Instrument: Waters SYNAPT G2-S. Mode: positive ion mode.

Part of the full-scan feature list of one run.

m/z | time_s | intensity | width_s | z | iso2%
357.147 | 116 | 6.9e2 | 30 | - | -
128.027 | 116 | 6.6e2 | 10 | - | -
242.113 | 116 | 6.6e2 | 11 | - | -
147.055 | 116 | 6.4e2 | 11 | - | -
377.101 | 116 | 6.3e2 | 12 | - | -
178.086 | 116 | 6.0e2 | 15 | - | -
131.086 | 116 | 5.7e2 | 16 | - | -
206.080 | 116 | 4.8e2 | 14 | - | -
451.157 | 116 | 4.5e2 | 6 | - | -
325.211 | 116 | 4.2e2 | 14 | - | -
291.083 | 116 | 4.1e2 | 5 | - | -
368.158 | 116 | 4.1e2 | 10 | - | -
108.044 | 116 | 4.0e2 | 8 | - | -
139.050 | 117 | 2.0e3 | 18 | - | -
297.058 | 117 | 1.9e3 | 7 | - | -
190.062 | 117 | 1.5e3 | 10 | 1 | -
187.123 | 117 | 1.5e3 | 35 | - | -
252.121 | 117 | 1.1e3 | 10 | - | -
320.096 | 117 | 9.9e2 | 8 | - | -
194.081 | 117 | 7.9e2 | 14 | - | -
255.134 | 117 | 7.9e2 | 22 | - | -
336.070 | 117 | 7.9e2 | 11 | - | -
228.123 | 117 | 5.3e2 | 23 | - | -
293.073 | 117 | 5.3e2 | 11 | - | -
283.165 | 117 | 5.2e2 | 15 | - | -
203.110 | 117 | 5.1e2 | 13 | - | -
313.032 | 117 | 5.1e2 | 5 | - | -
268.154 | 117 | 4.8e2 | 11 | - | -
226.106 | 117 | 4.7e2 | 16 | - | -
210.073 | 117 | 4.7e2 | 11 | - | -
508.179 | 117 | 4.7e2 | 10 | - | -
278.137 | 117 | 4.4e2 | 10 | - | -
221.128 | 117 | 4.2e2 | 23 | - | -
292.153 | 117 | 4.1e2 | 14 | - | -
267.135 | 117 | 4.1e2 | 13 | - | -
165.127 | 117 | 4.1e2 | 11 | - | -
231.141 | 118 | 1.3e3 | 5 | - | -
113.023 | 118 | 9.6e2 | 21 | - | -
489.101 | 118 | 9.1e2 | 21 | - | -
246.133 | 118 | 8.3e2 | 31 | - | -
205.098 | 118 | 7.1e2 | 14 | - | -
243.087 | 118 | 6.6e2 | 11 | - | -
238.144 | 118 | 6.5e2 | 21 | - | -
310.176 | 118 | 6.3e2 | 14 | - | -
135.116 | 118 | 6.2e2 | 14 | - | -
286.200 | 118 | 5.5e2 | 12 | - | -
156.065 | 118 | 4.9e2 | 15 | - | -
295.151 | 118 | 4.9e2 | 10 | - | -
399.126 | 118 | 4.8e2 | 4 | - | -
110.035 | 118 | 4.7e2 | 24 | - | -
310.144 | 118 | 4.2e2 | 8 | - | -
217.097 | 118 | 4.1e2 | 24 | - | -
367.157 | 119 | 2.1e3 | 30 | - | -
271.092 | 119 | 2.0e3 | 17 | - | -
152.056 | 119 | 1.7e3 | 24 | - | -
239.139 | 119 | 1.5e3 | 15 | - | -
230.138 | 119 | 1.2e3 | 14 | - | -
161.107 | 119 | 1.2e3 | 10 | - | -
149.107 | 119 | 6.9e2 | 13 | - | -
162.091 | 119 | 5.6e2 | 16 | - | -
182.064 | 119 | 4.5e2 | 18 | - | -
383.127 | 119 | 4.1e2 | 12 | - | -
146.117 | 120 | 2.2e3 | 8 | - | -
202.107 | 120 | 1.2e3 | 14 | - | -
301.139 | 120 | 1.1e3 | 14 | - | -
159.113 | 120 | 9.1e2 | 5 | - | -
360.078 | 120 | 7.9e2 | 4 | - | -
209.102 | 120 | 6.8e2 | 6 | - | -
184.097 | 120 | 5.1e2 | 17 | - | -
240.160 | 120 | 5.0e2 | 13 | - | -
135.030 | 120 | 4.4e2 | 13 | - | -
302.195 | 120 | 4.0e2 | 11 | - | -
355.042 | 121 | 9.6e2 | 9 | - | -
191.081 | 121 | 8.1e2 | 33 | - | -
167.071 | 121 | 7.4e2 | 12 | - | -
218.138 | 121 | 7.0e2 | 6 | - | -
243.050 | 121 | 5.0e2 | 18 | - | -
180.065 | 121 | 4.6e2 | 35 | - | -
685.207 | 121 | 4.3e2 | 10 | - | -
241.052 | 122 | 2.2e3 | 19 | - | -
150.091 | 122 | 1.6e3 | 7 | - | -
227.139 | 122 | 1.5e3 | 14 | - | -
257.030 | 122 | 1.3e3 | 19 | - | -
200.091 | 122 | 1.2e3 | 28 | - | -
178.024 | 122 | 1.2e3 | 16 | - | -
273.075 | 122 | 1.1e3 | 36 | - | -
209.093 | 122 | 8.2e2 | 4 | - | -
226.037 | 122 | 7.9e2 | 11 | - | -
181.033 | 122 | 5.2e2 | 22 | - | -
340.066 | 122 | 4.8e2 | 5 | - | -
195.077 | 122 | 4.2e2 | 6 | - | -
328.079 | 122 | 4.2e2 | 15 | - | -
312.126 | 122 | 4.0e2 | 5 | - | -
121.065 | 123 | 2.3e3 | 8 | - | -
151.097 | 123 | 1.4e3 | 8 | - | -
350.122 | 123 | 1.2e3 | 25 | - | -
257.046 | 123 | 6.5e2 | 17 | - | -
449.107 | 123 | 5.7e2 | 17 | - | -
486.120 | 123 | 5.3e2 | 14 | - | -
140.053 | 123 | 4.9e2 | 23 | - | -
476.139 | 123 | 4.0e2 | 14 | - | -
249.057 | 124 | 8.4e2 | 15 | - | -
191.124 | 124 | 4.6e2 | 18 | - | -
318.092 | 124 | 4.2e2 | 8 | - | -
170.036 | 125 | 1.5e3 | 16 | - | -
800.241 | 125 | 9.2e2 | 8 | - | -
143.041 | 125 | 8.9e2 | 18 | - | -
134.060 | 125 | 8.0e2 | 11 | - | -
712.202 | 125 | 7.5e2 | 14 | - | -
351.125 | 125 | 5.0e2 | 12 | - | -
231.114 | 125 | 4.9e2 | 7 | - | -
800.741 | 125 | 4.3e2 | 9 | - | -
633.180 | 126 | 2.3e3 | 13 | - | -
475.137 | 126 | 2.2e3 | 16 | - | -
129.102 | 126 | 2.0e3 | 6 | - | -
791.721 | 126 | 7.5e2 | 11 | 2 | -
721.217 | 126 | 7.1e2 | 9 | - | -
723.189 | 126 | 5.5e2 | 14 | 2 | -
175.087 | 126 | 5.1e2 | 24 | - | -
368.157 | 126 | 5.1e2 | 11 | - | -
562.670 | 126 | 4.0e2 | 5 | - | -
650.207 | 127 | 9.5e2 | 13 | - | -
808.251 | 127 | 6.4e2 | 15 | - | -
633.681 | 127 | 5.1e2 | 10 | - | -
641.692 | 127 | 4.9e2 | 11 | 2 | -
250.144 | 127 | 4.3e2 | 18 | - | -
160.042 | 128 | 1.4e3 | 28 | - | -
492.164 | 128 | 1.3e3 | 10 | 1 | -
234.148 | 128 | 1.2e3 | 7 | - | -
368.168 | 128 | 9.7e2 | 12 | - | -
185.092 | 128 | 7.3e2 | 30 | - | -
113.054 | 128 | 6.1e2 | 13 | - | -
253.153 | 128 | 6.0e2 | 5 | - | -
164.056 | 128 | 5.5e2 | 23 | - | -
712.702 | 128 | 4.8e2 | 13 | - | -
176.077 | 129 | 2.0e3 | 15 | - | -
791.223 | 129 | 1.5e3 | 14 | 2 | -
252.159 | 129 | 1.2e3 | 24 | - | -
799.736 | 129 | 1.2e3 | 11 | 2 | -
229.097 | 129 | 7.3e2 | 17 | - | -
299.124 | 129 | 4.2e2 | 11 | - | -
211.054 | 129 | 4.2e2 | 12 | - | -
253.117 | 129 | 4.2e2 | 27 | - | -
190.122 | 131 | 1.9e3 | 31 | - | -
186.076 | 131 | 1.7e3 | 14 | - | -
116.046 | 131 | 1.5e3 | 15 | - | -
720.713 | 131 | 9.6e2 | 14 | - | -
634.185 | 131 | 5.3e2 | 11 | - | -
240.102 | 131 | 4.2e2 | 6 | - | -
301.212 | 132 | 1.8e3 | 28 | - | -
126.022 | 132 | 1.6e3 | 26 | - | -
298.114 | 132 | 1.2e3 | 10 | - | -
136.075 | 132 | 9.8e2 | 26 | - | -
151.086 | 132 | 8.4e2 | 25 | - | -
318.098 | 132 | 5.4e2 | 15 | - | -
834.236 | 132 | 4.8e2 | 75 | - | -
210.101 | 132 | 4.1e2 | 12 | - | -
127.061 | 132 | 4.1e2 | 12 | - | -
133.032 | 133 | 1.8e3 | 16 | - | -
283.128 | 133 | 1.3e3 | 25 | - | -
232.154 | 133 | 9.8e2 | 9 | - | -
685.201 | 133 | 7.6e2 | 20 | - | -
154.097 | 133 | 6.8e2 | 14 | - | -
686.198 | 133 | 6.4e2 | 37 | 1 | -
144.138 | 133 | 5.9e2 | 8 | - | -
168.065 | 133 | 5.4e2 | 34 | - | -
196.998 | 134 | 7.3e2 | 11 | - | -
132.082 | 134 | 6.7e2 | 17 | - | -
242.054 | 134 | 5.9e2 | 19 | - | -
164.070 | 134 | 5.7e2 | 36 | - | -
241.040 | 134 | 5.3e2 | 19 | - | -
198.043 | 134 | 5.1e2 | 30 | - | -
176.108 | 134 | 5.0e2 | 9 | - | -
136.038 | 134 | 4.5e2 | 35 | - | -
109.064 | 134 | 4.3e2 | 8 | - | -
223.108 | 134 | 4.2e2 | 12 | - | -
169.133 | 135 | 1.4e3 | 8 | - | -
140.107 | 135 | 1.0e3 | 12 | - | -
302.195 | 135 | 7.1e2 | 11 | - | -
398.252 | 135 | 5.9e2 | 22 | - | -
259.129 | 135 | 5.2e2 | 17 | - | -
758.227 | 136 | 8.3e2 | 5 | - | -
246.131 | 136 | 5.9e2 | 7 | - | -
134.071 | 136 | 5.4e2 | 10 | - | -
181.099 | 136 | 5.3e2 | 10 | - | -
315.136 | 136 | 4.9e2 | 11 | - | -
358.257 | 136 | 4.7e2 | 10 | - | -
243.096 | 136 | 4.2e2 | 14 | - | -
118.122 | 137 | 2.2e3 | 7 | - | -
186.112 | 137 | 1.5e3 | 12 | - | -
339.064 | 137 | 1.5e3 | 20 | - | -
684.200 | 137 | 1.3e3 | 36 | - | -
145.028 | 137 | 7.2e2 | 18 | - | -
833.239 | 137 | 5.7e2 | 22 | - | -
324.155 | 137 | 5.5e2 | 29 | - | -
100.112 | 137 | 4.5e2 | 7 | - | -
233.091 | 138 | 1.4e3 | 9 | - | -
224.128 | 138 | 9.3e2 | 13 | - | -
220.096 | 138 | 7.8e2 | 11 | - | -
348.046 | 138 | 7.8e2 | 4 | - | -
